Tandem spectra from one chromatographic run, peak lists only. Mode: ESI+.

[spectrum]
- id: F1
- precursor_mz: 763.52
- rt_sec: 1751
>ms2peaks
(340.132,195) (349.062,252) (378.983,278) (391.145,357)
(398.045,287) (402.848,230) (415.265,396) (417.282,135)
(429.211,538) (434.493,296) (443.231,135) (444.372,149)
(445.119,363) (489.334,562) (505.610,139) (506.612,1000)
(509.364,263) (565.367,199) (582.392,156) (607.554,348)
(626.851,299) (662.589,171) (675.415,141) (678.986,326)
(681.466,275) (701.921,181) (703.479,139) (704.414,190)
(717.956,220) (719.674,518) (721.311,394) (735.726,166)
(744.602,523) (745.275,231) (746.158,533) (748.507,145)

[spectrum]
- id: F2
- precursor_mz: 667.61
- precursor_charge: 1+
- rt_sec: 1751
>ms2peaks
(275.139,113) (286.092,107) (291.221,76) (342.977,103)
(345.113,158) (364.318,78) (371.211,83) (403.156,100)
(425.148,205) (478.104,120) (480.053,93) (487.429,146)
(505.060,84) (521.253,134) (539.293,131) (545.438,665)
(547.923,83) (582.629,101) (583.684,103) (584.545,85)
(590.628,126) (595.316,98) (599.043,97) (604.313,186)
(605.486,98) (606.843,83) (608.306,111) (621.542,246)
(622.942,196) (623.477,165) (624.410,170) (626.694,125)
(639.400,99) (649.336,1000) (650.292,200) (651.707,85)

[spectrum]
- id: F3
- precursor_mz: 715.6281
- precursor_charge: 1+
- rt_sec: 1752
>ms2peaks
(283.174,119) (294.984,123) (381.265,146) (402.405,197)
(421.348,122) (449.195,161) (471.053,130) (476.295,213)
(479.440,109) (481.216,108) (502.909,125) (515.380,138)
(539.405,139) (555.416,133) (561.316,139) (562.593,116)
(569.400,249) (570.369,98) (584.293,124) (591.392,144)
(595.432,263) (608.517,217) (615.286,157) (631.307,117)
(635.564,217) (641.341,153) (646.984,110) (657.232,364)
(669.262,297) (671.517,122) (672.201,404) (673.085,353)
(679.425,322) (687.359,909) (697.257,1000) (698.186,316)

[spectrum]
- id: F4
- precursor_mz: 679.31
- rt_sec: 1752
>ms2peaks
(255.235,135) (304.199,99) (334.942,150) (348.144,86)
(349.137,127) (359.143,169) (367.384,125) (395.362,107)
(493.093,241) (507.336,205) (515.212,137) (517.359,176)
(518.710,140) (542.965,131) (543.483,1000) (544.516,345)
(548.460,140) (551.383,106) (558.394,845) (559.354,248)
(565.160,153) (575.272,94) (597.464,197) (600.431,119)
(607.572,160) (608.201,107) (618.364,110) (619.305,119)
(629.262,160) (633.141,103) (633.984,101) (635.324,107)
(640.234,110) (641.279,108) (660.328,641) (661.314,841)

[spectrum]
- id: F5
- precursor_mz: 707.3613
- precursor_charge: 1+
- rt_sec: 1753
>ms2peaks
(587.416,1000) (588.615,22)

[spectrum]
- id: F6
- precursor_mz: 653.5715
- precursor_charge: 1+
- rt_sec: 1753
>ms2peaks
(200.838,157) (215.126,184) (219.879,132) (302.276,141)
(317.054,197) (318.992,133) (324.005,127) (343.423,143)
(344.895,131) (351.948,131) (375.031,162) (383.243,1000)
(384.299,117) (389.358,166) (397.723,142) (401.224,122)
(402.095,180) (441.243,169) (461.718,197) (527.388,251)
(529.245,117) (548.570,196) (550.228,140) (573.209,142)
(578.730,117) (586.047,181) (595.286,203) (610.267,697)
(611.386,180) (613.361,132) (619.438,121) (626.139,145)
(636.300,590) (637.442,403) (638.322,280) (645.648,207)

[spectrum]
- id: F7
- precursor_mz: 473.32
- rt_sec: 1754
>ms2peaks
(361.127,246) (371.219,24) (413.267,383) (417.193,1000)
(427.356,55) (428.137,26) (429.240,50) (431.179,376)
(454.140,24) (455.248,106) (456.254,57)

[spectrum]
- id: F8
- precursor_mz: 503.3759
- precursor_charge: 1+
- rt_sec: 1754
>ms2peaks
(193.082,265) (207.152,152) (226.018,62) (240.763,104)
(287.322,61) (304.000,75) (341.334,69) (352.245,62)
(357.106,96) (377.172,153) (403.451,98) (405.336,127)
(420.221,68) (429.227,100) (431.226,114) (432.242,105)
(435.256,104) (439.731,96) (441.152,83) (443.320,73)
(444.994,532) (457.248,146) (458.283,136) (459.145,526)
(460.196,66) (461.269,125) (466.963,69) (467.695,190)
(474.338,69) (475.303,92) (476.136,109) (485.176,1000)
(486.150,417) (487.145,991) (488.112,95) (494.431,90)

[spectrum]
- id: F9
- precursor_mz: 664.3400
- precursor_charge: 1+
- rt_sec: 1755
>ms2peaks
(543.391,1000) (544.376,497) (545.381,47) (551.253,66)
(552.273,25) (583.338,63) (584.420,31) (607.313,188)
(608.249,76) (646.514,21) (662.813,26)

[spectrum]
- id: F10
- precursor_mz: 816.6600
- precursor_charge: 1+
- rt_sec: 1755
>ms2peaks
(347.118,136) (354.919,75) (383.381,106) (385.880,85)
(399.275,178) (428.224,124) (454.059,78) (455.419,312)
(457.484,89) (484.154,151) (496.483,116) (520.996,92)
(562.199,121) (563.128,168) (570.339,116) (572.093,77)
(577.724,85) (594.473,257) (596.827,211) (644.458,157)
(656.559,97) (670.483,90) (688.594,311) (725.632,107)
(727.694,181) (730.303,173) (736.577,161) (754.516,81)
(758.493,1000) (759.366,162) (772.132,457) (774.405,338)
(775.962,103) (788.670,154) (798.399,239) (800.394,83)

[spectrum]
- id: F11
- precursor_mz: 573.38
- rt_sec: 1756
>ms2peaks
(279.011,42) (291.092,96) (309.102,36) (337.261,42)
(351.133,35) (354.941,89) (357.428,44) (377.223,57)
(379.118,35) (386.193,47) (399.289,47) (411.212,54)
(413.138,89) (434.323,57) (450.549,58) (457.063,44)
(489.418,282) (499.351,48) (504.941,89) (513.149,224)
(514.242,75) (515.191,74) (527.411,86) (528.268,108)
(529.139,339) (530.168,66) (531.307,398) (536.754,79)
(537.414,36) (543.315,87) (545.182,173) (554.370,58)
(555.250,1000) (556.381,191) (558.484,35) (573.381,595)

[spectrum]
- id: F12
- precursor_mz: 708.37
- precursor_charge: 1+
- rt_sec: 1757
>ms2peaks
(587.424,660) (588.507,1000) (619.252,29) (663.260,112)
(672.330,23) (690.332,61) (708.364,353)

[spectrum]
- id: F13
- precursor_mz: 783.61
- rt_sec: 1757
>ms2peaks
(362.413,122) (401.453,116) (410.305,166) (434.182,94)
(449.413,176) (451.395,183) (455.005,152) (462.012,203)
(465.269,170) (471.498,153) (497.430,109) (500.547,203)
(530.368,104) (531.641,141) (557.159,358) (564.496,108)
(590.538,99) (602.650,98) (603.920,160) (606.666,234)
(622.448,111) (632.913,127) (647.181,198) (655.115,133)
(665.676,165) (685.160,158) (701.147,326) (709.564,120)
(711.523,208) (719.234,115) (723.065,122) (725.801,167)
(739.363,324) (747.365,261) (755.327,437) (765.499,1000)

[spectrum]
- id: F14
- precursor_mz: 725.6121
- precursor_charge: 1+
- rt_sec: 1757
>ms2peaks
(294.064,75) (299.990,119) (408.347,73) (414.463,108)
(418.161,84) (431.047,1000) (432.133,876) (433.158,91)
(446.471,355) (449.130,149) (450.300,131) (454.148,110)
(506.518,72) (517.834,77) (523.170,90) (526.433,90)
(562.230,100) (571.465,136) (572.419,73) (589.841,81)
(595.975,107) (599.924,104) (608.773,107) (638.154,97)
(639.460,100) (644.085,155) (666.576,189) (667.685,78)
(672.452,130) (680.098,138) (682.445,342) (684.321,177)
(689.986,83) (701.300,82) (708.184,543) (708.993,312)

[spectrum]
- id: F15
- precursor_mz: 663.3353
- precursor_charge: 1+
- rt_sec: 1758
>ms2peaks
(543.348,1000) (543.869,62) (544.424,196) (551.240,132)
(583.345,29) (607.237,322) (645.242,22)

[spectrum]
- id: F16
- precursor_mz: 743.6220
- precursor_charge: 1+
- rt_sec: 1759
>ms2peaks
(307.362,74) (338.931,83) (363.391,109) (371.176,92)
(374.454,113) (376.338,76) (382.887,98) (383.971,76)
(393.183,93) (417.089,104) (433.988,174) (475.247,89)
(480.063,156) (489.586,333) (509.292,116) (552.547,107)
(553.066,149) (568.485,82) (583.410,76) (601.463,88)
(605.462,426) (607.244,114) (633.544,87) (655.478,121)
(667.094,73) (682.994,153) (684.417,346) (689.898,90)
(700.257,78) (701.549,202) (704.516,80) (712.555,119)
(716.364,160) (725.359,1000) (726.095,384) (727.300,351)

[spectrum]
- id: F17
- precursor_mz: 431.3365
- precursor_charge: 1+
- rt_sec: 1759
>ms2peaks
(236.156,20) (264.132,23) (344.265,33) (349.209,23)
(357.225,21) (359.147,30) (361.137,21) (371.158,64)
(373.351,59) (385.155,21) (386.191,50) (387.142,78)
(387.917,55) (389.242,24) (390.178,35) (395.046,47)
(403.171,105) (404.013,32) (413.215,1000) (414.099,161)

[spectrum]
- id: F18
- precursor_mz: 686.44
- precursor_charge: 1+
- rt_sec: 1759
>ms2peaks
(324.340,200) (330.922,145) (377.114,228) (389.809,366)
(439.420,266) (460.210,267) (464.164,224) (464.917,160)
(524.804,206) (525.312,204) (539.530,190) (540.391,222)
(544.590,299) (555.246,205) (561.312,977) (574.505,164)
(588.138,150) (596.964,146) (599.194,197) (606.481,325)
(610.511,249) (613.606,305) (621.952,267) (624.427,149)
(626.407,203) (627.464,149) (640.473,253) (641.310,999)
(643.469,408) (644.829,228) (646.489,152) (650.409,264)
(651.096,152) (667.509,256) (668.213,1000) (669.294,525)

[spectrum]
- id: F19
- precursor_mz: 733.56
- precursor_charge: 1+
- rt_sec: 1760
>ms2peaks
(254.096,145) (360.942,125) (384.118,131) (385.239,132)
(386.315,137) (391.142,214) (396.812,152) (399.347,257)
(426.998,116) (433.861,119) (446.264,187) (466.439,131)
(491.314,123) (499.069,114) (520.331,134) (543.147,128)
(557.398,116) (605.318,252) (606.472,168) (607.396,200)
(615.391,136) (629.410,207) (637.159,150) (651.565,304)
(665.242,130) (669.548,145) (675.253,228) (687.753,340)
(689.233,285) (689.923,208) (692.212,195) (697.097,217)
(697.704,209) (710.843,181) (715.247,999) (733.562,1000)

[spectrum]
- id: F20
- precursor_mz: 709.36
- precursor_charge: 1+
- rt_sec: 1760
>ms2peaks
(277.331,25) (354.133,20) (369.215,23) (375.335,21)
(408.119,24) (409.397,41) (410.937,28) (457.450,25)
(463.249,26) (549.334,41) (563.404,54) (587.425,658)
(588.353,988) (589.446,1000) (593.317,23) (607.322,77)
(608.424,47) (621.316,45) (629.545,49) (641.598,22)
(663.281,354) (664.298,197) (665.393,77) (690.463,55)
(691.281,195) (709.360,912)

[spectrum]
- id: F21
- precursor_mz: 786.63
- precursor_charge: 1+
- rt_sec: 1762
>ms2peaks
(289.233,92) (310.016,80) (324.106,83) (340.846,57)
(362.270,94) (372.178,99) (416.300,77) (420.156,65)
(431.114,111) (433.182,162) (445.188,80) (447.315,77)
(448.232,69) (473.382,81) (489.426,86) (494.915,91)
(504.448,140) (506.334,69) (551.513,150) (583.064,87)
(602.578,131) (625.396,97) (640.452,136) (663.365,1000)
(677.508,96) (684.237,327) (698.308,69) (701.822,64)
(702.345,70) (722.501,126) (724.371,80) (728.639,84)
(740.201,103) (744.338,365) (750.802,172) (768.770,256)

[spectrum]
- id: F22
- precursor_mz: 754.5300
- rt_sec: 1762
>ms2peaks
(336.289,56) (355.067,48) (358.170,29) (388.295,43)
(397.131,34) (402.330,30) (405.288,46) (428.152,37)
(431.188,40) (432.163,38) (448.445,48) (473.182,26)
(486.227,39) (499.573,26) (501.564,36) (542.396,41)
(549.398,39) (565.385,34) (571.485,191) (573.329,57)
(576.865,29) (585.345,36) (594.874,44) (626.376,51)
(630.566,26) (632.739,40) (634.655,37) (669.095,27)
(686.256,60) (695.283,1000) (698.484,44) (709.819,44)
(723.594,56) (736.449,81) (736.949,25) (745.348,29)

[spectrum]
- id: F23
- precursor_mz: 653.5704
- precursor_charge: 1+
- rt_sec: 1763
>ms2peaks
(203.057,137) (215.095,190) (229.210,111) (266.285,64)
(275.252,76) (276.295,73) (289.080,78) (309.370,138)
(331.074,101) (355.320,262) (383.432,624) (401.188,217)
(421.250,71) (439.081,63) (442.809,96) (480.272,111)
(483.528,103) (489.380,97) (508.427,210) (537.412,66)
(547.473,63) (551.341,117) (565.273,81) (575.000,100)
(579.085,127) (582.305,98) (591.337,95) (595.496,170)
(606.862,73) (608.243,89) (609.180,218) (612.043,145)
(617.299,123) (625.347,315) (635.276,1000) (636.377,310)

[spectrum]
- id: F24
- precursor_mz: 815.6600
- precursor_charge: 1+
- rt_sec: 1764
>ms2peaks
(315.208,78) (343.264,53) (383.732,47) (387.034,79)
(409.252,60) (433.133,57) (439.489,46) (471.139,63)
(475.185,119) (480.335,50) (481.123,65) (496.452,104)
(504.612,54) (548.164,51) (557.305,82) (576.265,48)
(579.545,63) (606.299,58) (629.971,46) (655.671,66)
(658.283,58) (687.357,128) (698.325,112) (708.310,64)
(711.290,84) (725.465,288) (729.064,84) (742.596,64)
(754.791,74) (757.387,1000) (768.931,87) (771.183,207)
(773.352,298) (773.884,148) (774.970,248) (797.565,110)

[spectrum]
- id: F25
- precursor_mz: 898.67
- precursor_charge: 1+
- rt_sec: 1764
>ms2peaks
(268.992,166) (383.199,255) (383.979,201) (434.277,117)
(447.369,198) (451.974,330) (460.449,140) (475.296,661)
(503.938,503) (519.030,471) (524.237,287) (551.967,401)
(554.323,517) (563.947,776) (566.612,195) (568.452,221)
(580.549,406) (596.115,118) (600.115,220) (607.536,153)
(612.171,359) (656.158,170) (661.827,502) (696.874,180)
(706.859,124) (732.843,165) (740.355,461) (811.997,277)
(824.664,124) (837.835,602) (841.951,228) (852.882,149)
(854.699,304) (857.649,561) (880.063,1000) (880.744,539)

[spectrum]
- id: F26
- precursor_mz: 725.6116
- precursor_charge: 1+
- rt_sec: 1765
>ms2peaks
(219.163,40) (293.217,36) (333.042,44) (334.222,53)
(361.260,56) (373.319,33) (391.179,36) (399.323,51)
(402.208,38) (415.341,70) (429.253,34) (431.148,1000)
(445.211,186) (449.129,76) (461.476,85) (465.331,47)
(473.351,92) (506.299,34) (515.448,35) (522.162,48)
(587.151,82) (587.787,79) (589.896,43) (597.275,45)
(657.865,31) (667.418,58) (679.381,52) (681.287,51)
(682.910,72) (683.467,46) (689.611,54) (693.430,55)
(697.408,37) (700.978,39) (707.321,193) (708.380,33)

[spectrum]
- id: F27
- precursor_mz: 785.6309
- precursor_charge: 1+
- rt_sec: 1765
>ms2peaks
(252.320,122) (262.946,132) (335.266,112) (392.293,197)
(417.165,95) (435.201,131) (487.410,188) (489.351,574)
(491.197,90) (507.527,127) (509.342,86) (526.554,105)
(531.174,107) (539.184,89) (578.458,111) (596.521,87)
(605.587,157) (613.440,189) (619.267,98) (656.834,131)
(657.556,101) (682.965,866) (683.619,200) (684.552,85)
(711.470,221) (717.022,109) (725.520,362) (732.325,87)
(739.119,204) (741.249,124) (742.326,120) (743.501,1000)
(749.507,105) (758.306,124) (767.513,364) (768.474,117)

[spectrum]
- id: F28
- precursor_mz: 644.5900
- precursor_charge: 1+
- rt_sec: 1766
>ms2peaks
(259.240,91) (309.267,118) (320.184,110) (343.365,194)
(386.386,84) (400.308,112) (449.442,255) (456.416,193)
(458.201,161) (465.513,215) (472.292,110) (489.141,75)
(498.387,236) (504.613,86) (516.444,78) (518.220,105)
(523.833,100) (528.242,88) (531.475,73) (541.334,74)
(543.784,77) (545.647,94) (557.213,76) (564.288,142)
(576.243,247) (582.430,145) (584.974,71) (585.492,151)
(597.913,144) (598.924,221) (601.056,109) (606.396,91)
(608.138,80) (615.733,125) (626.382,1000) (627.465,517)

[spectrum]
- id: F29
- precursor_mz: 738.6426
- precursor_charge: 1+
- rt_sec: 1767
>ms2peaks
(310.234,96) (344.189,99) (349.262,60) (373.093,72)
(378.270,140) (400.101,88) (404.213,123) (416.077,136)
(420.304,73) (460.437,138) (463.097,71) (504.412,133)
(533.778,110) (539.188,72) (547.250,107) (562.068,100)
(589.425,61) (591.263,82) (592.354,94) (607.317,139)
(608.495,82) (613.054,102) (633.663,94) (658.296,100)
(661.092,62) (664.984,104) (667.879,120) (676.975,77)
(679.085,94) (680.339,218) (690.187,72) (692.015,137)
(695.677,58) (702.366,60) (720.490,1000) (721.572,271)

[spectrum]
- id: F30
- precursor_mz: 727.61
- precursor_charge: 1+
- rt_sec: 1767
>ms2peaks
(273.012,200) (299.100,130) (315.138,104) (346.880,111)
(348.338,83) (351.653,106) (372.352,120) (401.223,125)
(405.184,129) (416.409,93) (428.923,91) (431.199,241)
(432.195,577) (433.199,855) (435.398,190) (443.259,157)
(447.459,101) (478.907,112) (512.303,95) (521.355,187)
(534.919,90) (551.254,290) (558.478,87) (591.125,128)
(595.233,167) (599.265,173) (607.663,180) (617.647,93)
(623.084,180) (660.000,110) (667.319,131) (668.089,112)
(681.023,230) (697.381,216) (709.434,1000) (710.138,191)

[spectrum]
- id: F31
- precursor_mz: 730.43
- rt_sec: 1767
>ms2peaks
(264.330,30) (304.055,43) (336.978,27) (337.801,31)
(340.420,100) (363.059,28) (380.994,30) (381.986,32)
(397.233,61) (401.198,36) (430.867,28) (433.960,40)
(435.150,32) (441.808,34) (488.176,35) (499.304,77)
(528.317,34) (530.682,30) (539.153,32) (540.447,62)
(547.401,64) (561.420,31) (570.410,33) (600.533,27)
(602.492,114) (605.510,1000) (614.282,33) (626.352,38)
(627.352,34) (669.640,42) (672.518,42) (683.698,28)
(684.465,82) (685.137,175) (711.336,38) (712.258,151)

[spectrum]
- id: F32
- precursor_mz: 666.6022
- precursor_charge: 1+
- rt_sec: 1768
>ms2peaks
(255.127,108) (317.234,98) (345.057,129) (370.153,134)
(372.328,191) (417.042,191) (421.224,104) (426.491,115)
(428.325,103) (447.318,99) (451.246,128) (463.374,106)
(467.229,94) (471.201,123) (474.203,95) (492.548,108)
(502.574,158) (532.360,134) (544.733,137) (556.242,96)
(577.364,157) (587.112,113) (599.214,149) (602.394,434)
(603.523,144) (606.334,343) (608.411,441) (609.286,106)
(610.568,146) (621.541,269) (623.455,188) (630.432,144)
(642.506,115) (647.413,122) (648.231,675) (649.261,1000)

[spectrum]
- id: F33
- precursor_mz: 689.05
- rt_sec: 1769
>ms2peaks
(306.238,169) (332.994,127) (363.989,194) (381.217,165)
(402.295,109) (437.293,188) (441.041,174) (450.324,140)
(465.108,117) (477.545,95) (485.441,226) (497.592,99)
(499.126,95) (501.065,132) (517.427,93) (543.083,82)
(547.138,103) (560.352,113) (562.044,123) (575.362,128)
(584.335,101) (608.368,104) (609.222,88) (616.327,93)
(621.101,101) (627.023,178) (630.388,196) (635.550,144)
(642.290,171) (645.119,186) (645.645,142) (653.405,193)
(657.482,212) (670.062,497) (671.256,1000) (672.490,123)

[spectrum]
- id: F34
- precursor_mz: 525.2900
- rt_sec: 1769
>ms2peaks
(219.024,80) (284.207,51) (293.135,62) (303.251,59)
(314.230,75) (325.164,59) (327.344,84) (352.195,69)
(356.244,49) (357.384,91) (364.209,73) (368.075,52)
(380.043,50) (414.346,72) (419.156,67) (432.138,70)
(445.363,51) (446.052,86) (449.259,81) (463.157,86)
(464.308,70) (465.200,124) (466.437,56) (467.448,107)
(468.131,51) (479.280,180) (479.802,55) (481.292,319)
(482.114,180) (483.190,161) (484.198,69) (489.077,198)
(497.242,51) (506.253,176) (507.222,1000) (508.286,286)

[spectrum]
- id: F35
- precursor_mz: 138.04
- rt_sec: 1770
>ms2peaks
(68.979,138) (69.931,71) (81.909,50) (83.992,54)
(95.012,87) (96.035,285) (96.970,1000) (109.972,320)
(111.077,235) (120.022,142) (122.877,48)

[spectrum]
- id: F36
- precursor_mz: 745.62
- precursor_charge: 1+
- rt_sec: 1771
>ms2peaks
(280.883,306) (339.980,257) (345.149,384) (347.061,289)
(357.241,256) (360.278,214) (365.121,372) (369.285,332)
(379.174,233) (380.260,263) (382.194,215) (392.831,220)
(394.209,672) (402.484,241) (418.072,245) (439.345,385)
(442.070,232) (480.062,219) (489.373,395) (532.215,629)
(551.426,371) (569.619,227) (578.486,266) (595.494,282)
(599.395,202) (645.334,674) (663.999,275) (664.951,319)
(671.633,412) (683.390,233) (700.482,547) (701.282,743)
(702.425,377) (709.282,467) (727.624,918) (728.332,1000)

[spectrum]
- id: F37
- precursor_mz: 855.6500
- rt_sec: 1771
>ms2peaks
(357.075,577) (367.033,516) (371.145,397) (381.240,594)
(387.281,343) (444.175,846) (453.445,282) (462.027,344)
(468.453,318) (477.008,486) (499.370,399) (513.237,983)
(521.265,1000) (525.407,444) (534.447,340) (535.277,756)
(537.491,293) (559.572,968) (571.792,336) (587.126,318)
(637.637,558) (659.061,407) (684.310,627) (687.376,323)
(709.816,434) (718.743,435) (765.612,326) (770.278,368)
(795.152,591) (809.492,338) (811.441,345) (819.017,588)
(823.093,610) (823.852,946) (825.169,370) (837.337,821)

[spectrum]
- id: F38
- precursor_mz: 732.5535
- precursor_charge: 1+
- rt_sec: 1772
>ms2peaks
(309.245,349) (334.201,331) (357.294,575) (371.160,271)
(377.233,439) (384.198,515) (436.231,326) (439.280,335)
(452.310,848) (453.706,274) (470.668,295) (476.213,757)
(487.269,526) (498.749,685) (531.582,578) (544.736,511)
(556.543,751) (560.507,389) (586.726,491) (601.227,375)
(605.570,415) (607.408,315) (628.722,420) (642.319,630)
(652.970,350) (655.670,298) (669.032,338) (672.131,641)
(678.541,356) (685.828,954) (689.370,310) (697.400,660)
(700.477,427) (714.281,1000) (714.910,316) (715.597,664)

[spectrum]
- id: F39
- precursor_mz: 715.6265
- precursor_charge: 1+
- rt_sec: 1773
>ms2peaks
(308.080,319) (329.314,478) (377.009,266) (382.283,355)
(409.143,465) (447.393,347) (457.263,316) (464.032,322)
(472.990,896) (512.081,350) (518.485,299) (521.198,281)
(541.394,541) (552.161,262) (579.250,438) (584.251,261)
(587.721,724) (591.636,312) (595.216,788) (625.253,294)
(627.514,326) (629.145,354) (633.653,625) (639.407,1000)
(647.135,366) (652.226,406) (654.388,369) (656.323,325)
(657.047,673) (668.822,477) (671.452,873) (679.499,385)
(680.476,369) (696.797,404) (697.454,891) (698.389,408)

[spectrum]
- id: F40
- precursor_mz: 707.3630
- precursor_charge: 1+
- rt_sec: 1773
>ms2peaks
(587.405,1000) (587.988,21) (619.415,22) (627.492,25)

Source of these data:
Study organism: Coral reef sea water
MS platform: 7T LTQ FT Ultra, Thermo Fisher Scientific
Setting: near-shore hard bottom reef
Material: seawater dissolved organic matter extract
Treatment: off reef seawater
Method: reverse phase LC, positive ESI, FT-ICR
Data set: MetaboLights MTBLS281 - GNPS Sponge exhalent seawater contains a unique chemical profile of dissolved organic matter
Keywords: Coral reef sea water
Repository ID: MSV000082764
